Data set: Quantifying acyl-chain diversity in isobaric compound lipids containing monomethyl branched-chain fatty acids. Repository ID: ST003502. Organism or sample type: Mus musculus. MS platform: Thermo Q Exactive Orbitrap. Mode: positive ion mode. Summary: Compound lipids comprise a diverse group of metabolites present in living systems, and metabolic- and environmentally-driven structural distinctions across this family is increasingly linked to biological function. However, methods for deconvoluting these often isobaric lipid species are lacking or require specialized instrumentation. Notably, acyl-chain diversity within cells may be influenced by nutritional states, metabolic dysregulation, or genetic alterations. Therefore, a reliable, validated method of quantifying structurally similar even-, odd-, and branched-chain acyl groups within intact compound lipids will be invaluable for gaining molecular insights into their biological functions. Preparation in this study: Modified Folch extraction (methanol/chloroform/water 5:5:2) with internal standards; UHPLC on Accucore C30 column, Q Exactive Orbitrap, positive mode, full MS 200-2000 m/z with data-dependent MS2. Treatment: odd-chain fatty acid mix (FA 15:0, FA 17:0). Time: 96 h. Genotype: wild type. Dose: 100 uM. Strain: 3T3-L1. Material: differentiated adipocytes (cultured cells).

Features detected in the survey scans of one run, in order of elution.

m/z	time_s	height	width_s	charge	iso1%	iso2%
776.557	1213	1.2e6	7	1	54	-
754.571	1213	6.5e5	8	1	36	-
846.658	1213	5.3e5	6	1	47	-
617.550	1213	4.4e5	8	1	46	-
684.203	1214	1.8e6	7	1	59	50
692.522	1214	1.7e6	7	1	42	10
764.573	1214	1.5e6	9	-	-	-
584.561	1214	1.3e6	6	1	35	-
435.321	1214	4.0e5	16	-	-	-
608.524	1215	1.1e6	11	1	39	10
780.553	1215	8.1e5	7	1	62	-
824.615	1216	4.0e6	9	1	48	16
808.582	1216	3.2e6	7	1	55	-
782.605	1216	2.6e6	9	1	45	-
696.649	1216	6.7e5	7	1	52	-
790.572	1216	4.5e5	6	1	63	-
1478.115	1216	3.8e5	7	1	81	48
766.534	1217	1.3e6	7	1	40	-
757.558	1217	1.2e6	9	-	-	-
603.534	1217	9.1e5	9	1	42	-
820.582	1217	8.7e5	7	1	45	-
1573.196	1217	7.6e5	6	-	-	-
786.661	1217	6.0e5	6	-	-	-
1558.181	1217	3.5e5	6	1	80	-
1554.184	1218	4.1e5	3	-	-	-
1531.150	1218	3.7e5	5	-	-	-
740.520	1218	2.3e6	9	1	43	-
1462.084	1218	1.2e6	7	1	79	47
818.605	1218	1.1e6	6	1	49	-
1504.132	1218	8.5e5	9	1	106	56
1584.194	1218	5.6e5	5	1	95	-
808.620	1218	4.8e5	7	1	31	-
1436.069	1219	2.4e6	6	1	85	39
756.553	1219	2.3e6	10	-	-	-
728.603	1219	2.1e6	5	1	43	11
727.546	1219	1.9e6	11	-	-	-
710.593	1219	1.0e6	7	1	52	16
786.539	1219	4.5e5	15	-	-	-
662.512	1219	4.1e5	8	1	48	-
632.524	1219	4.0e5	6	1	49	-
658.540	1219	3.5e5	8	1	55	-
1486.083	1220	3.8e6	5	1	100	51
546.524	1220	9.8e5	5	1	34	-
819.658	1220	8.6e5	8	-	-	-
1554.147	1220	7.4e5	3	1	85	-
564.535	1220	7.0e5	5	1	38	-
848.615	1220	6.9e5	5	1	63	-
805.642	1220	6.2e5	7	1	51	-
1566.147	1220	4.7e5	4	1	103	-
1536.098	1221	2.5e6	4	1	92	56
1456.074	1221	1.2e6	4	1	98	46
1512.099	1221	1.0e6	5	1	98	48
757.592	1221	8.5e5	5	-	-	-
855.658	1221	5.9e5	6	1	60	-
1406.059	1221	5.0e5	5	1	100	47
627.534	1222	2.5e6	7	1	43	-
790.534	1222	2.3e6	7	1	56	-
869.673	1222	8.1e5	7	1	46	-
1506.084	1222	7.5e5	4	1	88	79
862.632	1222	6.3e5	6	1	61	-
1482.091	1222	4.6e5	5	1	96	47
733.622	1223	3.2e6	6	1	48	13
809.652	1223	1.1e6	10	1	41	-
1516.131	1223	6.8e5	10	1	100	102
822.635	1223	6.2e5	8	1	57	-
760.526	1223	5.5e5	6	1	49	76
1466.114	1223	4.7e5	3	1	75	-
1493.137	1224	7.5e5	3	-	-	-
509.456	1224	3.6e5	5	1	35	-
836.615	1224	2.6e6	6	1	54	-
1542.147	1224	1.7e6	6	1	81	54
1496.164	1224	4.9e5	4	1	83	-
620.523	1224	3.9e5	7	-	-	-
1534.184	1224	3.6e5	5	1	104	-
750.556	1225	8.8e5	8	1	55	-
1560.193	1225	6.4e5	9	1	110	51
1512.141	1225	6.0e5	4	1	123	-
1568.159	1225	4.9e5	8	1	63	-
774.675	1226	3.1e6	8	1	52	-
1522.179	1226	2.9e6	6	1	86	44
535.472	1226	2.6e6	7	1	34	8
838.630	1226	1.4e6	9	1	39	-
774.505	1226	1.4e6	7	1	45	-
1493.167	1226	1.2e6	4	1	40	20
1574.211	1226	7.9e5	6	1	102	39
553.483	1226	3.8e5	9	-	-	-
570.509	1227	3.8e6	7	1	41	9
1586.210	1227	1.3e6	6	1	85	48
299.258	1227	1.2e6	6	1	19	-
605.550	1227	1.2e6	15	1	47	-
575.464	1227	7.1e5	9	1	41	-
834.595	1227	6.1e5	9	-	-	-
1518.186	1228	1.9e6	6	1	85	-
812.554	1228	9.7e5	9	1	53	41
646.540	1228	5.0e5	5	1	46	-
210.275	1228	3.5e5	7	-	-	-
782.568	1229	2.1e6	7	1	46	-
311.257	1229	1.7e6	8	1	21	-
561.487	1229	1.3e6	7	1	52	-
1570.177	1229	1.1e6	5	1	82	-
690.543	1229	8.3e5	5	1	48	-
1545.202	1229	4.3e5	6	1	78	-
325.273	1230	9.4e5	8	1	29	-
540.534	1230	9.1e5	5	1	46	-
579.498	1230	4.7e5	7	-	-	-
794.605	1230	3.3e6	8	1	51	-
745.622	1230	2.9e6	8	-	-	-
766.572	1230	1.4e6	13	1	45	-
820.619	1230	7.8e5	10	1	53	-
1530.150	1230	5.8e5	5	1	103	-
1526.154	1230	5.8e5	7	1	107	47
824.616	1231	2.0e6	6	1	48	-
779.575	1231	8.4e5	9	-	-	-
601.480	1231	6.9e5	11	1	55	-
1500.137	1231	6.8e5	4	1	101	51
850.630	1231	3.9e5	14	-	-	-
615.534	1232	4.1e5	7	1	52	-
282.279	1234	3.9e6	6	1	19	-
596.609	1234	3.7e6	6	1	44	10
797.652	1234	2.9e6	7	1	52	16
748.526	1234	1.6e6	7	1	48	-
808.643	1234	1.5e6	6	-	-	-
790.559	1234	8.3e5	16	1	51	-
1074.063	1234	8.0e5	4	1	66	-
575.491	1234	5.5e5	8	1	54	-
778.534	1234	5.2e5	8	1	43	-
572.488	1234	5.0e5	8	1	49	-
768.587	1235	1.7e6	8	1	47	-
281.294	1235	1.0e6	6	1	19	-
764.572	1235	1.0e6	17	1	45	-
1096.044	1235	7.3e5	4	1	67	21
595.588	1235	5.8e5	6	-	-	-
684.554	1235	5.8e5	7	1	50	-
353.268	1235	5.8e5	7	1	30	-
798.541	1235	5.0e5	6	1	46	-
822.752	1235	4.8e5	4	-	-	-
822.597	1235	4.4e5	22	-	-	-
820.738	1235	3.6e5	4	-	-	-
652.551	1236	2.5e6	7	1	47	15
581.572	1236	1.6e6	7	-	-	-
784.619	1236	6.3e5	10	1	48	-
680.582	1236	6.1e5	7	1	50	-
603.459	1236	4.3e5	7	1	37	-
645.448	1236	3.7e5	6	1	41	-
534.524	1236	3.1e6	6	1	31	7
629.474	1236	1.7e6	6	1	41	10
658.539	1236	1.5e6	6	1	41	-
574.516	1236	6.7e5	5	1	32	-
663.495	1236	5.7e5	4	1	38	-
666.566	1236	5.7e5	8	1	53	25
694.597	1236	3.5e5	8	1	52	-
794.569	1237	1.8e6	7	1	53	-
552.534	1237	1.7e6	6	1	39	-
803.542	1237	3.8e5	13	-	-	-
1263.830	1238	1.3e6	6	1	74	34
1285.812	1238	7.3e5	5	1	74	30
792.671	1238	4.6e5	8	1	51	22
630.618	1238	4.4e5	7	1	49	-
860.613	1238	3.8e5	6	1	54	-
537.395	1238	3.7e5	8	-	-	-
706.537	1239	1.9e6	6	1	47	11
515.412	1239	1.6e6	10	1	35	-
532.439	1239	1.1e6	9	1	35	-
759.572	1239	8.7e5	9	-	-	-
735.660	1239	7.7e5	8	1	49	-
560.471	1239	5.9e5	10	1	29	-
622.540	1239	4.2e5	12	-	-	-
810.681	1239	4.0e5	7	1	66	-
792.551	1239	3.4e5	9	1	49	-
568.566	1240	3.1e6	6	1	40	8
796.621	1240	2.0e6	8	1	42	-
771.637	1240	9.7e5	9	-	-	-
465.357	1240	5.1e5	10	1	34	-
764.639	1240	4.1e5	10	1	55	-
754.535	1241	3.1e6	8	1	43	-
834.597	1241	2.6e6	7	1	56	-
736.608	1241	2.2e6	10	1	48	22
710.592	1241	9.7e5	12	1	52	-
435.321	1241	5.2e5	16	-	-	-
1486.085	1241	5.0e5	6	1	81	33
1544.163	1241	4.5e5	6	1	119	53
591.534	1242	2.0e6	6	1	41	9
782.605	1242	1.9e6	7	1	55	-
1464.100	1242	9.1e5	6	1	109	42
819.659	1242	3.7e5	7	1	48	-
740.558	1243	2.6e6	9	1	55	-
676.527	1243	1.1e6	6	1	39	-
1434.090	1243	7.5e5	5	1	77	42
833.674	1243	4.6e5	7	1	50	-
742.618	1243	4.2e5	6	1	54	-
1460.104	1243	3.7e5	5	1	80	57
750.540	1243	5.6e5	6	1	51	-
561.524	1243	5.1e5	8	1	40	-
760.618	1243	4.0e5	13	-	-	-
724.525	1244	1.7e6	6	1	42	-
650.535	1244	1.0e6	6	1	46	-
1237.815	1244	5.1e5	9	1	85	33
670.562	1244	4.2e5	7	1	40	-
758.221	1245	3.1e6	6	1	72	49
782.569	1245	1.8e6	7	1	55	-
